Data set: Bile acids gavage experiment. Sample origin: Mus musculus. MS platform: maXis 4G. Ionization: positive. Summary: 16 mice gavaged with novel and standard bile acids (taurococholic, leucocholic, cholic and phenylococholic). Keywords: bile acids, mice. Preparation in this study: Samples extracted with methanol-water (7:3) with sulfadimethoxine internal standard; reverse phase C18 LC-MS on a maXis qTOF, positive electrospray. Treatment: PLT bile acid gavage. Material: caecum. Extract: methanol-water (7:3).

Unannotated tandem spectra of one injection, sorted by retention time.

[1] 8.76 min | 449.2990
mass/charge,Int. [%]
98.9892,85
103.0631,4
109.1026,12
113.0032,14
125.0018,5
151.0777,12
155.0123,100
156.0165,5
169.0250,8
183.0418,32
191.0806,5
222.0477,4
239.1489,6
388.3445,4

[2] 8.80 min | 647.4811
mass/charge,Int. [%]
333.2384,17
337.2330,100
338.2347,19
647.4778,21

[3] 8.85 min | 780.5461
mass/charge,Int. [%]
86.1018,9
146.9833,100
164.9939,5
184.0739,52
363.2842,75
364.2897,10
440.3093,4
441.3220,10
442.3350,7
443.3105,26
444.3157,4
575.5003,26
576.5010,5
577.5134,6
597.4803,51
598.4857,20
599.4957,17
600.5031,4
721.4755,50
722.4761,26
723.4872,18
724.4874,9
780.5467,72

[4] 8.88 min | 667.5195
mass/charge,Int. [%]
101.0527,6
117.0955,5
123.1106,5
168.1090,5
171.0989,5
197.0758,6
205.1438,7
221.1135,6
222.0802,6
223.0939,5
227.0267,5
247.2399,5
254.2197,5
265.2555,5
311.1153,5
327.1605,6
327.2280,100
328.2298,9
339.1737,6
351.2901,6
359.1945,6
378.2286,5
422.2319,5
431.1559,5
505.3212,5
554.4090,5
665.4097,6
665.4592,10

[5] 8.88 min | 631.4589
mass/charge,Int. [%]
85.0337,4
91.0723,5
97.0700,5
117.0914,5
137.1034,5
165.1250,5
174.0236,6
181.1179,4
210.0863,4
237.1170,8
264.1052,4
327.2276,100
328.2278,17
329.2356,6
349.2040,4
352.1757,4
493.2506,5
513.2706,4
613.4302,4
629.3750,8
629.4131,9
629.4516,5
629.4855,5
631.4509,15

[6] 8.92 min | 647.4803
mass/charge,Int. [%]
99.0534,5
123.0445,8
131.1024,6
140.0566,6
151.0798,5
153.1519,5
173.1329,5
181.0843,6
195.1013,6
227.1679,6
253.0951,5
292.1935,5
293.1310,5
308.2594,5
331.2244,6
333.2380,14
335.2173,5
337.2324,32
339.1417,5
341.2990,7
349.2289,11
351.2180,6
353.2257,18
364.3172,5
367.2428,14
511.2169,5
645.4710,34
647.4824,100

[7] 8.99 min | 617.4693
mass/charge,Int. [%]
156.9617,5
197.0815,5
227.1248,4
252.1590,4
254.1421,5
297.2378,5
299.1340,5
315.1626,4
319.2209,100
320.2148,10
321.2358,43
322.2380,8
323.1735,5
323.2359,7
368.2702,5
391.1597,4
481.2642,6
615.4471,6
617.4712,18

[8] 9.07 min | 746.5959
mass/charge,Int. [%]
89.0642,10
123.1221,4
133.0861,8
158.0974,5
162.0540,4
184.0744,100
185.0806,13
191.1223,7
205.1028,4
213.1074,4
232.9176,5
235.1532,5
236.1726,4
240.1333,4
243.1245,5
249.1703,8
257.1343,6
383.2122,5
385.2325,5
385.2542,6
387.2529,4
447.2567,5
451.2477,5
461.2659,6
605.5547,5
607.3599,5
619.3962,4

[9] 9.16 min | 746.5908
mass/charge,Int. [%]
103.0725,4
133.0870,11
135.0040,4
147.1035,6
161.1210,6
164.1309,4
177.1148,5
184.0733,100
185.0799,11
194.1523,4
202.1494,4
205.1469,11
211.0862,5
283.1871,5
299.1893,4
364.2026,4
385.2446,6
603.5292,9
744.5120,5

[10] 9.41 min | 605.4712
mass/charge,Int. [%]
123.0442,4
158.9565,5
167.1129,4
173.1301,4
177.0031,5
179.0635,4
188.0963,6
203.1830,6
237.1112,5
240.9168,4
251.1386,4
255.1156,8
307.2211,27
308.1107,4
309.1250,6
321.1201,10
321.2345,13
322.2436,4
374.9106,5
406.1797,4
447.2767,6
494.2512,6
603.4823,10
605.4708,100

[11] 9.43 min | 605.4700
mass/charge,Int. [%]
133.0920,3
165.0918,3
177.0919,3
184.0773,4
194.0847,3
197.0549,3
197.0739,3
198.9683,2
205.0832,2
207.9991,3
209.1117,3
214.1458,5
240.9206,4
246.1414,2
269.2127,3
290.1100,3
307.2230,43
308.2196,12
311.1244,3
321.2387,19
322.2446,5
333.2898,3
375.2137,3
465.2285,3
516.2803,3
543.4234,3
596.2875,3
605.4731,100

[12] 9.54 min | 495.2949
mass/charge,Int. [%]
107.0907,7
121.0582,6
122.1084,6
123.0432,7
124.9390,5
136.0062,7
156.9627,6
174.0993,6
181.0841,5
185.1362,7
191.0685,6
207.1027,7
219.1322,8
223.0915,6
237.1141,7
247.1032,7
251.1185,9
253.1336,6
263.1037,6
280.1862,7
379.8104,6
447.2218,9
493.2667,7
493.3576,6
495.2924,100

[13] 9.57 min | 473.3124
mass/charge,Int. [%]
84.0877,5
88.0413,6
135.0020,22
170.1224,5
205.0515,6
229.1001,10
240.9122,5
249.0639,47
250.0657,11
291.1202,6
305.1285,89
306.1307,22
307.1423,8
339.1628,6
361.1901,100
362.1946,21
414.2176,5
417.2401,10
417.3685,5
418.2463,10
455.3855,5
471.3353,6

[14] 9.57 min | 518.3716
mass/charge,Int. [%]
121.1038,6
125.0267,5
135.0062,21
212.1156,5
223.0615,8
237.0809,6
305.1313,35
306.1353,12
361.1892,100
361.8358,6
362.1977,28
417.2540,68
418.2559,16
457.2507,7
473.3208,9
516.3177,5

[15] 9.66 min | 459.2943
mass/charge,Int. [%]
105.0713,4
159.0207,4
174.1337,4
235.0530,100
236.0583,20
253.0688,8
256.9136,4
291.1139,62
292.1192,11
347.1776,34
348.1796,11
365.2956,7
403.2220,6
457.3466,7
459.2902,6

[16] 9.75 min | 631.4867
mass/charge,Int. [%]
321.2362,43
322.2394,7
333.2386,100
334.2436,17
629.4674,5
631.4863,19

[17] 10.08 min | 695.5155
mass/charge,Int. [%]
109.1137,29
158.9672,59
161.1193,30
221.1220,34
226.9513,53
230.9255,31
255.1202,31
260.1709,31
263.0815,39
263.1865,31
278.1546,30
293.1734,33
303.1726,34
321.2365,32
325.1629,28
331.0341,30
333.2439,36
341.1600,34
351.2174,33
353.1595,45
370.2448,29
477.1651,34
485.2610,33
493.2615,37
579.3208,31
625.4159,100
635.4597,37
639.5214,31

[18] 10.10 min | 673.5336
mass/charge,Int. [%]
97.1046,9
109.1105,10
118.0667,9
135.1228,7
147.1161,14
161.1303,17
163.1514,8
181.1161,8
193.0774,10
215.1514,11
215.1788,16
217.1938,11
221.1095,10
221.1535,11
229.1938,21
232.9118,7
235.1651,8
247.1673,20
249.1873,11
263.2368,18
281.2498,11
315.2293,10
321.2544,13
339.2688,24
350.2135,7
357.2772,100
358.2755,32
671.5069,11

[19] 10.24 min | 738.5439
mass/charge,Int. [%]
136.0126,5
137.0580,10
181.0882,6
184.0774,23
192.1360,6
200.9803,7
203.1494,7
205.0921,6
213.1141,7
219.1413,6
226.9456,10
228.1236,6
231.1351,7
232.9027,6
236.1503,6
270.9739,8
271.9836,6
277.1796,7
301.0713,6
356.9125,9
405.2524,6
419.2343,7
447.2904,6
489.1557,6
492.3086,6
667.4133,7
736.6399,6
738.5443,100

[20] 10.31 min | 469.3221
mass/charge,Int. [%]
104.9726,6
104.9963,100
107.0940,6
125.0247,7
135.0148,7
179.0674,10
181.0837,6
239.1166,5
247.1337,7
313.1913,6
369.1955,6
375.2146,6
409.3037,23
469.3261,37

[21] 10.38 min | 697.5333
mass/charge,Int. [%]
119.0884,4
123.0480,6
181.1165,4
197.0913,5
207.0555,5
209.1072,5
251.0947,7
253.1117,5
255.1465,4
287.0463,6
293.1407,4
315.0016,6
323.2590,25
359.2511,5
364.8986,5
373.1944,5
380.9639,5
382.8611,4
397.2516,6
403.2482,8
426.1160,5
437.9388,4
521.2796,4
549.3414,4
560.5089,6
623.4675,4
695.5080,8
697.5377,100

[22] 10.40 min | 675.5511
mass/charge,Int. [%]
135.0039,14
135.1169,7
147.1155,9
177.0556,11
177.1679,8
189.1607,8
195.0933,7
195.1384,19
195.1717,11
200.9517,7
207.1387,7
215.1777,18
217.0805,8
232.9125,8
235.1680,8
247.1726,9
247.2395,12
261.1884,13
270.9783,18
275.2008,7
315.2361,8
321.2432,8
339.2696,24
357.2746,100
358.2803,29
469.3254,17
672.5409,9
673.4432,9

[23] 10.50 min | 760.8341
mass/charge,Int. [%]
101.0745,7
135.0022,7
137.0607,9
147.0979,6
163.9840,6
184.0755,100
186.0752,10
193.1433,6
226.9507,6
311.1510,8
315.0057,7
321.2028,8
352.8969,6
355.0943,7
405.9668,8
452.3024,8
459.2322,7
481.2571,8
492.9188,6
559.5650,6
560.1875,6
622.4746,6
625.4812,8
695.4201,18
717.5020,8
718.5113,7
757.6887,7
758.5657,8

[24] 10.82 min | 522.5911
mass/charge,Int. [%]
90.9753,3
123.0440,8
135.0051,13
142.9415,6
147.0062,4
162.0485,3
163.0766,3
175.0342,4
177.0847,8
181.0835,4
193.0813,3
209.0444,4
209.0785,6
221.1103,5
235.1280,5
237.1086,16
249.1476,4
251.1337,4
270.3144,13
271.3153,4
277.1378,5
279.1522,3
298.3432,10
333.1876,4
351.1773,4
407.1957,4
481.2848,5
522.5934,100

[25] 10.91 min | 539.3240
mass/charge,Int. [%]
104.9956,40
134.0265,7
135.0057,20
164.0897,9
179.0670,10
200.9574,10
226.9532,7
233.1123,9
237.1109,11
251.1311,7
253.1447,10
256.2713,12
269.1327,7
270.9987,8
279.1572,11
281.1538,7
282.2124,6
282.2743,18
283.2872,13
294.1814,6
307.1038,6
310.1745,6
311.1100,8
367.1308,6
411.3260,6
471.3395,100
472.3421,33
537.2515,6

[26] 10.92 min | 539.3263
mass/charge,Int. [%]
95.0921,6
104.1131,5
104.9957,69
112.0837,5
119.0937,5
123.0489,11
135.0061,13
150.0697,7
158.9657,9
162.0554,5
169.0479,5
195.0992,5
200.9535,38
253.0661,6
257.2622,7
267.0979,5
269.1281,5
282.2787,21
284.2601,5
284.2898,9
293.1340,10
307.1457,6
311.2946,18
312.3131,6
411.3350,8
460.3433,5
471.3404,100
472.3386,19

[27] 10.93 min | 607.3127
mass/charge,Int. [%]
85.0304,5
104.9941,21
107.0007,6
134.9726,5
135.0054,8
163.0757,5
180.0782,5
190.0936,5
203.1149,6
221.1107,5
226.9506,5
237.1106,7
265.1016,6
269.0381,5
270.9727,6
283.2604,6
296.1526,5
314.2142,9
343.2209,6
423.1706,5
471.2968,10
471.3379,100
472.3380,28
473.3480,5
605.4456,10

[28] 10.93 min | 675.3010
mass/charge,Int. [%]
132.9888,5
135.0067,13
195.1019,7
226.9503,14
244.9827,5
270.9784,15
335.1444,6
338.9482,6
343.2227,5
347.1771,6
362.9186,5
425.1774,7
435.2855,10
457.3192,5
471.3393,100
472.3418,26
473.3615,5
537.3034,7
590.4722,9
604.4429,5
607.3221,8
608.5026,5
615.5627,6
617.4437,5
672.3627,7
673.5562,8

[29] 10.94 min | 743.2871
mass/charge,Int. [%]
104.9904,6
150.0628,6
162.0531,6
184.0722,12
191.0532,5
217.1749,5
226.9519,14
227.9646,5
243.0556,6
251.0841,5
267.1222,9
270.9851,13
279.1440,5
299.1129,7
302.9893,5
309.1333,7
471.3367,100
472.3115,9
472.3442,23
474.3522,6
474.9319,5
536.1963,5
538.9104,6
539.3305,9
607.3362,5
609.3265,12
611.3565,5
617.4376,6

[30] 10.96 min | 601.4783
mass/charge,Int. [%]
90.9809,4
123.0431,10
135.0057,31
158.9667,11
181.0862,6
200.9525,10
221.1237,4
223.0926,7
226.9531,18
237.1080,11
251.1242,5
253.1467,4
260.9513,4
261.0698,4
270.9784,21
311.1496,4
419.2782,4
471.3381,48
472.3431,9
532.4648,11
533.4702,5
597.4904,16
598.4861,27
599.2888,6
599.3303,4
599.3875,5
599.4978,18
601.4785,100

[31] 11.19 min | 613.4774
mass/charge,Int. [%]
123.0428,5
135.0043,14
136.0083,5
138.1457,5
165.0577,5
171.0390,4
181.0902,5
191.1827,4
193.0751,5
207.1829,5
217.0764,5
240.0293,4
245.0576,4
255.2291,6
263.1215,4
270.9786,15
283.2650,8
284.2690,4
309.1336,6
311.1425,5
311.3145,4
323.1419,5
324.1952,4
398.8355,4
405.1548,5
502.4559,4
525.3107,5
613.4771,100

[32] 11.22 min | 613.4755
mass/charge,Int. [%]
100.1119,2
135.0053,11
135.1155,3
136.0092,6
150.1300,3
179.0649,2
195.0991,3
210.0878,2
218.9830,2
226.9523,2
235.1135,3
239.1147,3
270.9057,2
270.9769,5
271.9841,5
277.1423,3
283.2676,2
285.0216,2
307.1525,3
311.1366,2
325.1671,4
341.1605,2
343.2239,2
408.1194,2
538.2244,2
611.4594,3
611.5939,2
613.4825,100

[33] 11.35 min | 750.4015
mass/charge,Int. [%]
90.9859,4
132.9890,6
133.0867,4
135.0047,7
158.9667,4
247.1646,4
270.9744,16
277.1451,5
617.4541,4
709.3811,100
710.3884,57
711.3789,72
712.3826,18
713.3961,5
750.4036,4

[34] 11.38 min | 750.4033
mass/charge,Int. [%]
226.9553,8
270.9799,5
709.3801,100
710.3867,41
711.3857,44
712.3822,26

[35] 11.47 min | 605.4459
mass/charge,Int. [%]
121.1065,7
137.0627,10
153.0261,5
158.9641,6
161.1335,5
171.1002,7
180.0705,6
200.9536,12
203.1876,7
215.1469,6
231.0672,6
241.0362,5
267.1558,5
308.9065,6
325.1659,5
325.1962,5
332.1035,6
336.9261,5
345.2768,5
351.1570,7
361.2623,5
363.0965,6
433.1433,7
543.4767,6
603.3776,6
603.4879,5
605.4512,100

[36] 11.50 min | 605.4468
mass/charge,Int. [%]
104.9997,5
121.0630,4
123.0402,5
135.0035,8
157.0133,5
200.9561,6
217.1052,4
283.1701,4
300.8777,4
311.1438,6
319.2301,5
325.2142,6
326.2276,8
333.2068,4
351.1886,4
391.2430,4
401.1839,5
487.3482,4
603.3008,5
603.5132,5
603.6447,5
605.4461,100

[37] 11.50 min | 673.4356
mass/charge,Int. [%]
140.0771,5
173.0201,6
191.0706,7
197.0812,7
202.9888,5
249.1442,5
265.1006,12
266.9775,7
270.9745,6
279.0935,8
287.0537,6
321.1297,5
343.2151,5
383.2040,6
409.2101,5
497.3835,5
604.5303,5
605.4474,100
606.4591,59
607.4532,17
671.6024,10
673.4388,6

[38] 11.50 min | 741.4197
mass/charge,Int. [%]
163.0734,6
218.9202,6
221.1051,6
233.0365,5
261.2646,6
262.0631,6
265.1021,8
293.1370,10
309.1644,10
323.1403,6
323.1750,5
324.0873,7
349.1926,5
353.1585,6
365.1918,6
405.2340,6
445.2424,6
457.1336,5
457.2311,8
467.2480,5
485.4056,7
540.4371,6
604.3595,6
605.4510,100
606.4478,32
607.4525,13
739.5294,6
739.6692,9

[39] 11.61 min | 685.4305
mass/charge,Int. [%]
123.0446,6
125.1357,7
149.0240,7
165.0911,8
171.1224,5
177.0551,6
177.0868,11
181.0819,5
198.0854,6
198.9741,6
217.1200,6
221.1109,8
226.9475,19
227.0810,6
238.1379,6
251.1302,11
262.1913,5
308.1150,5
313.2718,8
325.1985,13
397.1848,6
434.2020,5
483.1079,7
521.2877,7
551.3083,9
617.5084,10
619.4664,20
685.4366,100

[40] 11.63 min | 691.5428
mass/charge,Int. [%]
95.0925,2
115.0405,4
120.9867,3
123.0448,4
137.0651,2
147.0786,2
178.1597,3
191.0623,2
195.1071,3
226.9534,3
235.1624,2
237.1065,2
253.1301,2
282.1390,3
284.9981,2
291.1832,2
305.0571,2
329.1410,2
349.2078,2
351.1641,3
353.2644,11
354.1737,2
361.2729,4
421.2323,3
424.8807,2
491.1358,2
620.4711,4
691.5482,100

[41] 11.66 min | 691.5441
mass/charge,Int. [%]
135.0064,5
138.1428,3
143.0464,3
161.0137,3
165.0570,3
176.0662,3
179.1056,3
203.0231,3
207.1040,3
226.9520,13
261.1448,3
285.0361,4
293.1695,3
295.1634,3
309.1721,3
347.1929,3
353.2621,10
362.0063,3
367.1068,3
389.2006,5
424.0953,3
434.2472,3
477.9401,3
485.2879,3
571.4934,3
599.4870,3
689.4904,4
691.5505,100

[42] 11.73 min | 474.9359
mass/charge,Int. [%]
90.9823,7
117.0349,5
135.0056,100
145.0285,6
202.9929,7
205.0470,8
207.0956,5
223.9964,6
263.0916,6
271.9773,5
291.1154,7
347.1603,6
473.3430,15

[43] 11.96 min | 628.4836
mass/charge,Int. [%]
123.0432,5
133.0133,6
139.0779,7
178.0630,5
187.0366,6
195.1009,4
198.9513,5
223.1017,5
237.1171,6
244.9773,6
251.1345,5
268.2646,5
270.9806,4
288.0759,5
297.1740,8
403.3168,5
407.2204,4
560.4980,100
561.5005,51
562.5095,13
625.4853,4

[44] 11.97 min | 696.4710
mass/charge,Int. [%]
148.9824,6
158.9660,6
163.0001,6
209.1239,5
218.0727,6
237.0712,6
249.1296,6
251.0914,6
315.0064,6
320.0306,6
323.1403,8
353.1646,6
355.2131,5
365.1984,5
378.0264,8
378.3012,5
423.1599,6
560.5009,100
561.5034,47
562.5060,12
628.2465,6

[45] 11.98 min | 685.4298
mass/charge,Int. [%]
685.4342,100

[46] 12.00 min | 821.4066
mass/charge,Int. [%]
98.0755,5
137.1300,5
158.1137,4
164.0796,6
177.1128,4
209.1044,6
221.1435,4
227.0907,4
227.9527,5
265.1057,4
270.9437,7
293.1700,4
423.0620,4
576.3316,4
685.4368,100
686.3901,4
686.4398,38
687.4344,15

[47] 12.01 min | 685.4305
mass/charge,Int. [%]
685.4353,100

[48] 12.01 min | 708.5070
mass/charge,Int. [%]
439.1985,6
495.2658,41
496.2670,16
551.2730,4
551.3279,61
552.3309,34
553.3380,7
607.3881,100
608.3913,39
609.3906,8
663.4512,73
664.4556,28
665.4668,9

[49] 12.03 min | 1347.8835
mass/charge,Int. [%]
685.4352,100
686.4398,43
687.4299,16
870.0240,5
1347.9014,11

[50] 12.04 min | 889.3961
mass/charge,Int. [%]
158.9686,28
179.1073,5
226.9503,100
351.1661,5
389.2292,7
505.2299,6
619.4325,5
619.4720,5
685.4460,11
686.4393,5
755.4310,5

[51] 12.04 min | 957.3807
mass/charge,Int. [%]
158.9648,6
159.9664,4
195.1000,5
216.9279,4
226.9524,78
233.1180,4
270.9683,5
291.1584,6
291.1960,4
293.1356,25
293.1696,18
294.1391,4
294.9366,12
295.1511,100
296.1547,11
297.1394,5
297.1665,5
297.2439,5
430.9217,5
685.4365,11
687.4323,4
